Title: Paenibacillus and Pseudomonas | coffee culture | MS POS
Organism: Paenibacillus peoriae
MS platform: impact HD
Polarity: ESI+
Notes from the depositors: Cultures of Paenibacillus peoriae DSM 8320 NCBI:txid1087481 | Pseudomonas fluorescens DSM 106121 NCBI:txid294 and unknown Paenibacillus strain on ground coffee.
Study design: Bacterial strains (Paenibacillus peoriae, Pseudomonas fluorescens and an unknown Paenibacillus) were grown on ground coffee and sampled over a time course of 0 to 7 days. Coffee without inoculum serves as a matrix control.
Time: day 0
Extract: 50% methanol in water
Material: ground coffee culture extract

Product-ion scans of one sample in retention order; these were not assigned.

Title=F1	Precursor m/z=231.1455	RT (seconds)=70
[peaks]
215.0676 100.0; 146.0598 38.1; 200.0419 35.3; 216.0714 17.1; 72.0285 14.9
172.0441 10.7; 188.0409 10.5; 214.0590 9.3; 160.0414 8.4; 147.0630 7.9
116.0287 7.2; 158.0616 6.4; 203.0647 6.3; 132.0416 5.9; 201.0454 5.7
86.0488 5.5; 174.0574 5.0; 173.0468 4.8; 120.0388 4.6; 148.0761 4.6
185.0751 4.6; 190.0443 4.6; 229.1094 4.5; 144.0432 4.4; 186.0586 4.2

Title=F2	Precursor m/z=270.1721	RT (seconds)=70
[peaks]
211.1173 100.0; 123.0034 84.2; 183.1184 69.3; 98.0141 19.4; 270.1725 16.6
141.0649 15.4; 212.1207 13.2; 124.0013 12.0; 166.0897 10.5; 138.0900 8.6
95.9975 8.0; 113.0642 7.8; 209.0536 7.2; 86.9952 6.9; 184.1230 6.9
110.0166 6.8; 268.1320 5.9; 253.1434 5.7; 139.0497 4.6; 153.0663 4.5

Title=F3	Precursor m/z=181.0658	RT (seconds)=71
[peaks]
133.0370 100.0; 121.0349 98.9; 122.0426 38.6; 135.0528 28.2; 134.0207 15.2
108.0243 10.6; 109.0324 10.4; 163.0537 9.4; 134.0414 8.9; 164.0373 8.8
145.0393 7.8; 107.0176 7.5; 122.0197 5.4; 118.0197 5.1; 133.0125 4.4
120.0279 4.4; 94.0183 4.2; 132.0285 4.2; 162.0600 4.0

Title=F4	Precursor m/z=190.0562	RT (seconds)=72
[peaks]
190.0564 100.0; 146.0232 20.9; 162.0573 18.8; 147.0309 11.4; 160.0407 9.6
80.9837 8.2; 110.0163 7.8; 108.0007 7.1; 120.0389 6.9; 133.0129 6.5
144.0437 6.2; 148.0381 6.0; 123.0270 5.7; 188.0770 5.3; 134.0206 5.3
122.0184 4.7; 145.0391 4.4; 132.0408 3.5; 146.0464 3.4; 188.0404 3.0
117.0155 2.8; 118.0230 2.6; 134.0575 2.6; 173.0745 2.5; 130.0257 2.3
172.0417 2.2; 109.0079 2.1; 80.0000 2.1

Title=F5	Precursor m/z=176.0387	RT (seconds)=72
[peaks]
133.0132 100.0; 174.0595 91.3; 108.0006 45.9; 148.0390 37.5; 176.0388 33.1
131.0332 31.3; 144.0434 30.2; 146.0239 29.7; 130.0258 25.2; 80.9838 23.0
134.0201 22.7; 132.0403 18.5; 146.0591 18.0; 120.0400 14.0; 79.9993 13.8
147.0313 13.2; 107.0292 12.3; 158.0246 12.2; 126.0142 10.5; 160.0398 8.3
159.0329 8.1; 117.0140 7.9; 109.0060 7.7; 118.0239 7.4; 125.0065 6.6
162.0575 6.6; 132.0056 6.5; 173.0509 6.3

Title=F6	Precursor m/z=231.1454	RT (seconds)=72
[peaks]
215.0674 100.0; 146.0595 50.5; 200.0415 34.6; 216.0709 20.3; 72.0280 14.0
185.0762 12.6; 160.0412 10.6; 120.0395 9.1; 214.0588 8.5; 172.0438 8.3
188.0401 7.7; 132.0414 7.3; 144.0440 7.3; 229.1100 7.1; 147.0638 6.5
148.0746 6.5; 203.0646 6.5; 116.0282 6.0; 86.0474 5.4; 137.0219 5.2
123.0039 5.1; 134.0224 4.9; 186.0618 4.7; 107.0296 4.6; 201.0462 4.5
171.0595 4.4; 176.0746 4.4; 173.0466 4.4

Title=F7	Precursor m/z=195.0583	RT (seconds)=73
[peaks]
138.0280 100.0; 195.0583 30.4; 110.0278 22.0; 123.0020 12.2; 83.0106 7.2
139.0304 5.4; 150.0553 5.0; 136.0370 4.9; 123.0267 4.0

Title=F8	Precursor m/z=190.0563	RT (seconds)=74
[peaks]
190.0564 100.0; 146.0234 19.7; 147.0314 15.0; 162.0567 15.0; 160.0417 11.4
120.0396 9.5; 133.0132 9.0; 110.0161 8.7; 145.0404 7.9; 108.0008 7.8
122.0190 6.6; 148.0384 6.4; 134.0212 6.3; 80.9839 6.2; 144.0444 5.4
123.0266 5.1; 188.0771 4.5; 132.0398 4.4; 188.0428 3.8; 118.0236 3.7
146.0462 3.2; 175.0309 3.2; 173.0751 3.0; 109.0092 2.8; 117.0166 2.8
130.0255 2.7; 160.0773 2.7; 134.0568 2.6

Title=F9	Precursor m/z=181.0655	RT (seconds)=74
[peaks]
133.0372 100.0; 121.0350 87.8; 135.0529 26.8; 122.0416 25.4; 164.0728 17.3
134.0194 16.4; 108.0248 10.8; 164.0370 10.7; 109.0317 10.5; 145.0389 9.0
151.0034 8.5; 134.0416 7.6; 132.0289 7.5; 107.0169 7.3; 122.0189 6.5
162.0586 6.2; 123.0260 6.2; 136.0371 6.2; 150.0441 6.1; 109.0080 5.6
118.0218 5.6; 163.0535 5.4; 133.0148 5.3; 181.0689 5.3; 179.0587 5.1
106.0213 5.0; 125.0303 4.8; 120.0294 4.6

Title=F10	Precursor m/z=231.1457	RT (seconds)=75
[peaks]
215.0672 100.0; 200.0421 31.0; 146.0594 30.1; 137.0217 27.5; 185.0775 22.8
216.0708 17.9; 72.0279 14.5; 120.0392 12.6; 214.0604 11.0; 134.0213 10.8
172.0429 10.2; 188.0407 9.8; 229.1091 9.6; 95.9976 8.9; 144.0431 8.5
160.0416 8.2; 171.0588 6.9; 201.0462 6.7; 107.0287 6.7; 123.0033 6.5
158.0611 6.3; 186.0816 6.2; 186.0626 6.1; 132.0411 5.7; 148.0390 5.5
187.0624 5.3; 109.0089 5.3; 125.0072 5.2

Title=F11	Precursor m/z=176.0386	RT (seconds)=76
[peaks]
133.0134 100.0; 174.0595 84.2; 108.0002 38.1; 148.0394 38.0; 176.0389 32.0
146.0234 30.6; 144.0442 30.2; 80.9835 23.4; 130.0257 21.9; 131.0335 21.0
134.0194 19.3; 126.0150 19.2; 107.0287 14.6; 132.0409 14.5; 79.9998 12.0
147.0299 11.9; 146.0597 10.3; 120.0392 10.1; 160.0408 9.9; 118.0223 8.7
159.0333 8.7; 158.0261 8.5; 104.0049 8.2; 145.0470 6.3; 132.0049 5.9
117.0162 5.8; 103.0096 5.3; 125.0071 5.3

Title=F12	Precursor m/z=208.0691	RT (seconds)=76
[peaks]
160.0416 100.0; 190.0565 75.5; 159.0330 63.5; 95.9979 47.3; 148.0391 44.4
134.0213 40.9; 206.0896 34.2; 117.0163 25.5; 128.0308 23.6; 132.0411 23.1
122.0197 22.7; 162.0576 22.6; 164.0726 21.2; 150.0552 21.1; 146.0229 19.7
208.0689 19.2; 133.0376 19.1; 144.0437 18.5; 108.0010 16.3; 148.0041 14.5
178.0543 14.2; 136.0371 14.2; 161.0434 13.7; 172.0429 11.9; 147.0306 11.7
149.0447 11.3; 164.0370 11.0; 118.0237 10.8

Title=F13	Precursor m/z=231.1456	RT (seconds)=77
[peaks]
215.0674 100.0; 200.0418 34.4; 137.0227 25.2; 216.0701 20.8; 185.0765 18.7
146.0591 16.5; 172.0434 13.4; 120.0392 11.7; 134.0211 11.3; 160.0415 10.0
72.0285 9.1; 229.1082 9.1; 95.9978 8.2; 171.0587 8.1; 107.0293 8.0
123.0032 7.8; 144.0423 7.7; 214.0596 7.5; 158.0616 7.2; 188.0745 7.0
187.0647 6.7; 188.0401 6.6; 132.0402 6.5; 80.9841 6.1; 174.0581 5.8
86.0481 5.7; 173.0459 5.5; 116.0283 5.0

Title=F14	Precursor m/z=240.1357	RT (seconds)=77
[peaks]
240.1356 100.0; 98.0504 33.4; 96.0343 32.3; 124.0712 23.9; 152.0709 23.6
180.0706 21.1; 108.0008 21.1; 162.0576 19.2; 86.0474 17.0; 83.9950 15.4
136.0367 15.1; 122.0195 14.6; 192.0729 14.5; 178.0538 14.0; 133.0141 12.2
208.0682 12.0; 164.0373 11.9; 134.0212 11.7; 137.0320 11.2; 150.0539 10.8
123.0034 10.2; 222.1231 10.2; 238.0836 10.1; 163.0045 9.9; 122.0550 8.5
94.0188 8.1; 126.0868 8.1; 146.0244 7.7

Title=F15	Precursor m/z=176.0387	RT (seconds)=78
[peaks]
174.0590 100.0; 133.0135 52.5; 144.0438 38.1; 131.0335 29.9; 176.0387 25.6
130.0262 22.7; 80.9837 20.0; 108.0003 19.3; 132.0400 17.8; 148.0400 16.6
134.0205 16.3; 159.0345 13.3; 146.0233 13.3; 107.0285 13.1; 146.0596 12.6
120.0403 11.6; 160.0415 11.0; 117.0149 9.4; 126.0135 8.5; 103.0100 8.1
147.0306 7.9; 79.9995 6.9; 125.0057 6.4; 118.0233 6.3; 173.0490 6.0
145.0478 5.1; 94.0175 4.9; 104.0046 4.8

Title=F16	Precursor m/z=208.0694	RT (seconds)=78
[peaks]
160.0412 100.0; 95.9983 78.6; 190.0560 53.5; 148.0393 46.2; 134.0215 44.3
159.0340 43.0; 206.0901 33.1; 178.0548 31.7; 150.0550 21.4; 117.0147 21.0
122.0193 20.2; 132.0414 17.9; 162.0563 16.8; 162.0214 16.6; 164.0748 16.6
133.0130 15.7; 208.0692 15.4; 144.0441 14.4; 136.0370 14.2; 146.0236 14.0
206.0529 13.7; 148.0752 13.7; 107.0287 12.7; 164.0369 12.5; 148.0038 12.4
128.0298 12.2; 150.9862 12.0; 131.0329 11.7

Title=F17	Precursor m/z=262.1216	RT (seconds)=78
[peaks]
148.0758 100.0; 262.1223 58.1; 260.1066 31.1; 175.0662 24.4; 164.0377 21.9
174.0598 21.4; 132.0417 17.5; 260.0695 16.3; 216.0755 10.7; 149.0787 9.9
202.0577 9.5; 133.0484 8.9; 146.0600 8.5; 134.0210 8.1; 95.9971 7.9
260.1419 7.8; 244.0744 7.6; 98.9297 7.6; 190.0554 7.5; 204.0379 6.9
91.0066 6.7; 218.0923 6.6; 176.0740 6.6; 201.0143 6.1; 204.0743 5.6
188.0403 5.4; 188.0751 5.3; 186.0606 5.0

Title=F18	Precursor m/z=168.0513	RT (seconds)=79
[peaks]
95.0027 100.0; 166.0537 29.1; 121.0352 23.7; 122.0186 17.7; 148.0396 15.4
124.0348 13.0; 125.0029 12.2; 110.0160 9.2; 122.0418 8.6; 96.0017 7.9
138.0167 7.0; 136.0382 6.8; 79.0029 6.7; 111.0108 6.5; 150.0531 6.2
80.9824 6.1; 120.0386 6.0; 108.0242 5.9; 166.0899 5.7; 123.0258 5.7
124.0000 5.6; 92.9983 5.4; 126.0111 5.3; 150.0192 5.1; 138.0527 4.5
91.0087 4.1; 106.0219 4.1; 109.0090 4.0

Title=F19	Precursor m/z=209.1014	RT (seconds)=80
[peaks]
95.9979 100.0; 160.0419 25.2; 190.0562 20.8; 159.0328 20.4; 150.9863 18.4
148.0757 13.7; 134.0212 13.3; 150.0547 12.8; 149.0726 11.7; 164.0731 11.4
107.0277 11.0; 148.0394 10.9; 161.0429 10.0; 164.0373 9.7; 133.0393 9.4
152.0356 9.2; 209.1037 9.2; 125.0310 8.9; 136.0364 8.8; 118.0231 8.3
132.0405 8.1; 108.0021 7.9; 122.0185 7.4; 172.0431 6.7; 165.0322 6.7
192.0728 6.6; 148.0049 6.4; 162.0584 6.1

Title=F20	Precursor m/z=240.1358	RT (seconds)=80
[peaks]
240.1360 100.0; 137.0212 50.4; 108.0001 43.0; 178.0545 38.1; 122.0190 37.8
180.0717 34.7; 152.0708 28.8; 150.0560 28.0; 192.0736 28.0; 96.0341 27.1
98.0498 26.8; 134.0202 25.8; 162.0576 25.7; 124.0711 25.4; 164.0371 25.1
163.0061 24.7; 136.0371 24.4; 124.0349 23.7; 123.0044 22.3; 148.0402 22.2
162.0213 20.7; 95.9980 17.5; 152.0363 17.5; 238.0835 16.9; 86.0478 16.5
194.0888 16.3; 83.9950 16.1; 98.9300 15.9

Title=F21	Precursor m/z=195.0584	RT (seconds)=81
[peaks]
138.0281 100.0; 195.0586 29.3; 110.0278 24.0; 123.0021 10.7; 136.0372 8.9
139.0311 5.9; 150.0553 5.7; 83.0106 5.4; 108.9963 4.0

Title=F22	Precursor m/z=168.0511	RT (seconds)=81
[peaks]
95.0022 100.0; 121.0346 99.6; 125.0014 74.1; 110.0168 56.0; 166.0528 36.0
122.0388 34.7; 148.0388 29.7; 122.0193 28.1; 108.0241 24.9; 168.0497 24.4
149.0340 14.2; 91.0060 14.1; 124.0352 13.3; 123.0254 13.1; 166.0923 12.1
79.0042 11.9; 136.0378 10.5; 140.0320 10.3; 95.9997 10.1; 150.0181 9.8
126.9994 9.7; 152.0347 9.3; 94.0198 8.9; 109.0319 8.9; 120.0385 8.9
107.0173 8.9; 133.0145 8.9; 126.0054 8.2

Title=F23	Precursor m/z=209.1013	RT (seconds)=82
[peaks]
95.9978 100.0; 150.9850 27.0; 148.0758 24.3; 190.0562 24.0; 107.0290 23.1
160.0415 21.1; 164.0739 18.9; 179.0590 16.3; 125.0313 16.2; 161.0427 16.2
148.0390 15.5; 165.0326 14.0; 159.0334 14.0; 209.1014 12.9; 162.0569 12.5
126.0144 12.2; 136.0376 12.1; 134.0210 11.8; 152.0353 11.6; 122.0192 11.2
192.0712 10.6; 133.0388 10.1; 146.0227 9.9; 150.0544 9.9; 207.0862 9.8
164.0356 9.7; 149.0725 9.5; 117.0154 8.7

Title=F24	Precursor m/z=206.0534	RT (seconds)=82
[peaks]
178.0546 100.0; 160.0413 76.4; 206.0537 44.2; 148.0394 35.7; 134.0216 33.3
162.0214 30.4; 95.9977 25.6; 132.0414 23.3; 107.0283 23.0; 188.0411 23.0
204.0749 21.5; 117.0147 17.7; 162.0583 16.3; 188.0781 15.7; 148.0750 15.3
146.0227 14.3; 163.0282 14.1; 147.0310 13.4; 130.0251 13.3; 190.0559 13.0
131.0336 12.7; 179.0582 11.3; 108.0001 11.2; 161.0439 10.8; 115.0113 10.6
136.0357 10.5; 118.0218 10.4; 122.0188 9.9

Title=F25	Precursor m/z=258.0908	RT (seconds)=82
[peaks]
258.0909 100.0; 122.0191 75.7; 123.0030 57.5; 136.0371 26.6; 98.9295 26.1
164.0366 16.8; 98.0502 10.7; 148.0394 10.5; 214.0601 8.9; 244.0732 8.9
256.0756 7.8; 134.0222 7.7; 95.9995 7.6; 116.9439 7.5; 107.0284 7.5
123.0231 7.5; 186.0603 7.3; 80.9837 7.2; 243.0657 7.1; 202.0590 7.0
149.0430 6.4; 120.0396 6.3; 256.1089 6.2; 200.0791 6.0; 146.0231 5.8
146.0580 5.8; 94.0178 5.7; 242.0543 5.7

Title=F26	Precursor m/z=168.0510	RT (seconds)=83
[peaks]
121.0349 100.0; 110.0167 49.8; 125.0010 38.0; 95.0025 35.9; 122.0413 28.7
108.0237 20.1; 166.0530 18.5; 148.0389 15.9; 107.0161 13.0; 168.0506 10.4
122.0189 10.2; 79.9988 9.0; 166.0869 8.5; 80.9848 7.6; 94.0186 7.6
67.0005 6.7; 79.0032 6.7; 149.0364 6.6; 124.0348 6.5; 105.0010 6.2
92.9958 6.2; 139.0217 6.1; 106.0197 5.9; 109.0094 5.9; 123.0466 5.8
120.0383 5.4; 124.0014 5.4; 136.0364 5.4

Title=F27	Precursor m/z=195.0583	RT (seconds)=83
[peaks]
138.0282 100.0; 195.0584 33.0; 110.0276 24.8; 123.0019 12.5; 83.0112 7.4
136.0370 7.1; 139.0314 7.0; 150.0553 4.2

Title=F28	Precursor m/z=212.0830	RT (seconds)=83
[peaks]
150.9856 100.0; 125.0018 79.1; 164.0741 62.1; 136.0368 57.7; 152.0345 54.7
150.0556 48.4; 210.0858 45.6; 126.0128 41.7; 123.0491 34.0; 95.9978 33.9
212.0841 30.0; 135.0517 29.8; 192.0725 28.7; 91.0072 28.3; 165.0689 26.6
166.0533 24.2; 97.0009 23.7; 148.0398 23.4; 169.0364 21.6; 138.0163 20.7
105.0249 20.3; 153.0223 20.3; 134.0204 20.1; 123.0035 19.9; 124.0007 19.8
178.0524 18.5; 210.1238 18.3; 137.0440 18.3

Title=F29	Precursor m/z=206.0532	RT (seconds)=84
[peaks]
178.0545 100.0; 160.0408 58.3; 148.0395 44.3; 206.0538 35.4; 204.0744 28.2
134.0213 27.2; 95.9982 25.1; 107.0291 21.3; 117.0153 20.4; 132.0406 18.3
146.0235 17.5; 147.0304 16.3; 162.0212 16.1; 161.0456 15.9; 120.0395 14.8
162.0573 14.3; 131.0318 14.0; 188.0772 13.8; 188.0402 13.2; 133.0142 12.0
148.0756 11.9; 176.0390 11.6; 130.0259 10.7; 115.0112 10.4; 125.0306 9.6
204.0380 9.5; 108.0006 9.1; 122.0183 9.1

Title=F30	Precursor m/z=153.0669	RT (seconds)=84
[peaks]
135.0531 100.0; 109.0320 45.1; 107.0165 35.8; 108.0251 35.2; 137.0452 28.4
110.0165 26.6; 121.0353 19.0; 122.0421 17.3; 151.0867 14.2; 92.9972 14.1
123.0509 12.9; 125.0303 12.3; 120.0273 12.0; 109.0088 11.9; 106.0216 11.8
79.9992 10.7; 118.0109 10.2; 133.0367 9.9; 136.0575 8.9; 134.0218 8.9
122.0196 7.8; 136.0363 7.8; 153.0682 7.5; 151.0540 6.5; 123.0271 6.2
95.9980 6.1; 139.0246 5.6; 92.0022 5.5

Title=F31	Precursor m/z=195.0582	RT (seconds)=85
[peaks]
138.0282 100.0; 195.0582 29.5; 110.0276 23.3; 123.0015 14.6; 136.0370 9.4
83.0106 8.2; 139.0319 6.2

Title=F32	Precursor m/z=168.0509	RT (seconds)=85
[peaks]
121.0345 100.0; 122.0417 43.0; 108.0245 29.1; 110.0172 28.9; 95.0018 27.1
125.0018 25.0; 107.0166 16.2; 148.0403 11.0; 94.0185 10.9; 168.0506 10.3
166.0533 10.0; 166.0891 8.9; 124.0345 8.8; 122.0206 8.3; 79.0039 7.9
149.0362 7.4; 80.9840 6.7; 123.0433 6.4; 138.0162 6.3; 79.9994 5.2
91.0063 5.2; 133.0128 5.2; 124.0018 4.9; 96.0037 4.9; 120.0365 4.6
153.0417 4.5; 126.9986 4.3; 92.9974 4.2

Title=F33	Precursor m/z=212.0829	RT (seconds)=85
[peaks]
136.0376 100.0; 150.0548 70.9; 125.0015 69.2; 152.0356 52.9; 150.9848 52.0
210.0842 47.9; 164.0726 46.7; 138.0177 44.0; 166.0522 38.1; 178.0553 37.3
95.9975 33.4; 122.0205 32.4; 212.0826 30.9; 171.0578 28.7; 126.0161 25.0
192.0709 24.8; 151.0543 24.8; 134.0201 24.7; 169.0362 24.3; 124.0346 23.7
110.0194 22.0; 139.0496 21.1; 148.0397 20.1; 210.1218 19.8; 123.0237 19.3
180.0323 17.7; 140.0292 17.7; 124.9831 17.5

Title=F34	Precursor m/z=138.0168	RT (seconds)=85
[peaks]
120.0030 100.0; 95.9978 47.5; 111.9962 39.2; 93.9820 21.2; 138.0176 12.4
109.0082 8.9; 121.0061 6.2; 92.0022 5.4; 123.0264 4.2

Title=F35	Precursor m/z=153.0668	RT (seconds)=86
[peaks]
135.0532 100.0; 109.0326 52.9; 107.0160 38.0; 108.0254 36.4; 110.0168 21.5
137.0449 20.8; 125.0296 18.9; 121.0346 17.8; 122.0430 16.2; 120.0276 14.5
106.0206 12.7; 123.0493 12.4; 151.0878 10.2; 122.0196 9.8; 136.0378 9.7
136.0564 9.2; 119.0187 8.5; 111.0133 7.3; 134.0212 7.2; 123.0258 7.1
79.9994 7.0; 94.0171 6.2; 133.0377 5.9; 92.9985 5.8; 82.0155 5.5
94.0060 5.5; 109.0082 5.0; 95.9981 4.7

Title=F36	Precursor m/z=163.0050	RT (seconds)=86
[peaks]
88.9906 100.0; 91.0063 47.8; 135.0048 37.8; 118.0225 37.2; 119.0078 33.3
116.9916 32.0; 136.0381 31.1; 133.0356 25.7; 110.0164 25.1; 106.0204 21.1
134.0199 20.6; 133.0133 20.0; 95.0022 19.5; 117.0148 19.3; 122.0189 19.2
93.0099 17.9; 148.0396 17.5; 120.0395 15.7; 123.0038 14.6; 146.0231 14.0
147.0069 12.1; 145.0387 12.0; 161.0379 12.0; 147.0318 11.5; 120.0025 11.0
147.0573 10.5; 107.0047 10.3; 149.0456 9.3

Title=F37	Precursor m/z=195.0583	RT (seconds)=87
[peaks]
138.0280 100.0; 195.0586 29.2; 110.0276 23.1; 123.0020 13.3; 136.0375 12.3
139.0299 7.1; 83.0108 7.0; 108.0006 4.4

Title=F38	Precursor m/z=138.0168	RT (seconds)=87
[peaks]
120.0026 100.0; 95.9978 54.1; 111.9967 38.7; 93.9818 19.4; 138.0165 13.3
121.0068 6.8; 92.0015 5.1; 94.0179 5.0; 109.0088 4.4

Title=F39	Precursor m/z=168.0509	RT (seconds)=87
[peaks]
121.0349 100.0; 122.0422 44.4; 110.0165 26.2; 108.0240 22.7; 95.0022 14.2
125.0020 13.3; 149.0359 12.8; 94.0171 12.8; 166.0536 11.6; 107.0164 11.2
122.0183 10.5; 124.0355 9.0; 79.9986 8.1; 109.0279 5.6; 106.0205 5.5
133.0120 5.3; 168.0533 5.2; 111.0145 5.0; 148.0375 5.0; 120.0382 4.9
123.0443 4.8; 96.0000 4.8; 79.0032 4.5; 166.0887 4.4; 109.0086 4.4
123.0315 4.1; 126.0009 4.1

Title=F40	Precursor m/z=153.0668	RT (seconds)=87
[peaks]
135.0529 100.0; 109.0325 47.1; 107.0171 39.8; 125.0298 27.9; 108.0259 27.3
106.0208 21.8; 122.0430 20.2; 110.0171 19.0; 137.0455 18.7; 134.0219 17.7
121.0350 16.2; 79.9989 12.8; 120.0261 10.1; 92.0020 9.3; 94.0179 8.7
94.9654 8.4; 124.0335 8.3; 122.0187 8.2; 123.0507 8.0; 136.0370 7.8
82.0157 7.0; 119.0178 7.0; 136.0572 6.9; 95.0168 6.7; 153.0697 6.2
139.0254 5.8; 111.0167 5.6; 109.0100 5.5

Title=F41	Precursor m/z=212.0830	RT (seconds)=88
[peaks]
136.0366 100.0; 107.0295 75.4; 150.0546 68.2; 164.0727 45.0; 122.0186 42.1
152.0351 40.2; 210.0842 32.2; 125.0192 32.0; 147.0543 31.2; 125.0008 30.6
134.0208 28.0; 166.0541 26.6; 165.0688 26.5; 212.0826 26.0; 164.0382 25.9
192.0715 25.7; 108.0348 25.6; 138.0168 25.4; 95.9976 25.3; 150.9860 24.3
146.0232 21.7; 137.0392 21.5; 108.0007 21.1; 148.0390 20.8; 139.0514 20.4
124.0344 19.8; 138.0430 18.9; 126.0137 18.8

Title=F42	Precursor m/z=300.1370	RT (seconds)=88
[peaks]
197.0990 100.0; 86.0475 84.8; 83.9952 80.2; 129.0265 60.8; 280.1137 37.8
298.1256 36.1; 300.1395 32.9; 270.0558 29.8; 242.0589 25.0; 298.0981 21.7
123.9980 17.7; 163.0057 16.6; 282.0912 16.4; 256.0771 16.2; 95.9986 15.9
174.0616 15.8; 258.0919 15.7; 135.0053 15.4; 146.0237 14.4; 138.0181 13.9
110.0174 12.7; 120.0395 12.2; 108.0019 12.0; 243.0969 11.7; 148.0403 11.5
209.1004 11.5; 136.0362 11.3; 256.1043 11.0

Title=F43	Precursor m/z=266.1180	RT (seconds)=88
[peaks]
163.0052 100.0; 207.0377 96.7; 135.0054 16.6; 144.9917 14.3; 164.0088 10.2
208.0408 10.0; 116.9912 5.3

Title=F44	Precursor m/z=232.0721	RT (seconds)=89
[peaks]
232.0724 100.0; 188.0403 24.4; 151.0269 15.5; 215.0677 11.3; 138.0169 8.4
144.0442 8.2; 230.0933 8.1; 95.0025 5.8; 204.0739 5.5; 188.0767 5.5
189.0464 5.4; 186.0611 5.4; 200.0426 4.6; 216.0396 3.6; 175.0307 2.9
145.0493 2.4; 122.0191 2.4; 172.0442 2.4; 131.0099 2.3; 190.0561 2.3
132.0414 2.2; 216.0720 2.0; 158.0622 1.9; 173.0496 1.8; 160.0417 1.8
107.0290 1.7; 230.0564 1.6; 202.0577 1.6

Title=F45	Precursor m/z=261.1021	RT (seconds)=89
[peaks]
107.0050 100.0; 259.1223 88.2; 136.0373 65.5; 154.0383 37.2; 155.0467 27.4
261.1031 23.3; 113.0276 16.1; 108.0047 15.3; 197.0993 14.3; 188.0726 13.5
110.0531 12.9; 122.0552 12.4; 216.0770 11.2; 148.0754 10.6; 147.0063 9.9
202.0573 9.6; 98.9298 9.4; 169.1005 9.3; 119.0080 8.5; 70.0124 8.3
137.0406 7.9; 153.0294 7.9; 120.0393 7.8; 134.0573 7.7; 162.0561 7.5
163.0043 7.4; 188.0402 7.1; 116.9446 7.1

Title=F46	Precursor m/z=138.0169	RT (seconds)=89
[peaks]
120.0033 100.0; 95.9977 75.7; 111.9957 36.7; 93.9815 21.8; 138.0173 17.9
136.0382 16.5; 123.0273 12.8; 92.0024 12.7; 109.0082 11.5; 97.0012 11.5
121.0041 11.5; 79.9999 8.7; 93.0106 6.7; 94.0179 6.6; 107.0293 5.9
111.0125 5.1; 109.9797 4.7; 112.9999 4.0

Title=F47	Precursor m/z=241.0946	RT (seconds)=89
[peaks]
83.9953 100.0; 130.0469 94.7; 181.0658 51.3; 135.0526 40.4; 70.0126 35.7
108.0011 35.3; 163.0053 32.0; 121.0344 30.8; 163.0524 29.1; 86.0479 27.8
123.0032 27.0; 133.0366 25.9; 125.0295 20.5; 195.0828 13.7; 109.0308 13.5
200.0414 12.9; 145.0397 12.5; 135.0062 11.2; 122.0205 11.0; 109.0082 10.4
120.0379 10.3; 129.0255 9.5; 178.0534 8.9; 137.0291 8.7; 148.0384 8.7
98.0495 8.6; 209.0633 8.5; 152.0685 8.3

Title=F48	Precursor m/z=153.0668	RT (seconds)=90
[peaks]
135.0531 100.0; 107.0165 47.0; 109.0324 44.6; 125.0303 32.1; 108.0250 30.3
134.0213 19.1; 121.0347 18.9; 79.9992 16.2; 110.0159 15.1; 122.0424 13.4
137.0454 11.4; 136.0567 9.5; 120.0270 8.8; 123.0504 7.2; 95.0126 6.7
106.0205 6.7; 93.0098 5.4; 110.0369 5.4; 133.0358 5.3; 95.9980 5.0
94.0182 4.7; 153.0686 4.7; 136.0362 4.5; 82.0148 4.5; 124.0355 4.4
81.0053 4.3; 109.0075 4.0

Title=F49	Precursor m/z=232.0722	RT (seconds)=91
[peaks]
232.0723 100.0; 188.0406 23.5; 151.0269 15.3; 122.0189 11.7; 215.0673 11.6
230.0928 9.0; 138.0164 8.1; 144.0436 7.3; 95.0023 6.4; 186.0608 5.1
189.0466 5.0; 188.0769 4.8; 204.0742 4.8; 200.0411 4.5; 132.0416 4.0
175.0308 3.4; 172.0431 3.2; 216.0394 2.9; 107.0289 2.7; 216.0721 2.6
131.0098 2.0; 230.0558 1.9; 190.0549 1.8; 152.0322 1.8; 104.0053 1.8
158.0618 1.7; 217.0445 1.7; 202.0573 1.6

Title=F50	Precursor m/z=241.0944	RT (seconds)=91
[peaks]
83.9952 100.0; 130.0468 95.4; 181.0661 63.1; 70.0121 42.5; 108.0000 38.6
163.0529 34.0; 135.0530 26.1; 163.0052 24.5; 123.0033 14.5; 125.0316 14.3
121.0350 14.2; 133.0366 12.9; 209.0651 12.6; 86.0473 11.1; 131.0501 10.2
145.0406 9.9; 137.0304 7.6; 182.0665 7.4; 135.0062 7.2; 195.0811 7.1
136.0377 7.0; 148.0397 6.9; 151.0492 6.5; 98.0505 6.5; 109.0076 6.4
122.0533 6.4; 108.0238 6.3; 150.0545 6.3

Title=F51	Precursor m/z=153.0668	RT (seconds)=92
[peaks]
135.0530 100.0; 134.0212 98.2; 109.0330 54.4; 110.0166 54.2; 107.0163 48.6
108.0247 40.0; 125.0311 30.0; 79.9992 25.0; 126.0142 15.2; 121.0356 14.7
137.0467 13.9; 120.0278 11.1; 122.0425 10.9; 135.0242 10.4; 79.0029 8.9
95.0047 8.9; 133.0362 8.9; 82.0152 8.8; 123.0505 8.6; 151.0501 7.7
106.0197 7.3; 110.0378 7.3; 95.9988 7.2; 92.0026 6.3; 94.0194 6.2
138.0473 6.1; 111.0190 6.0; 123.0241 5.4
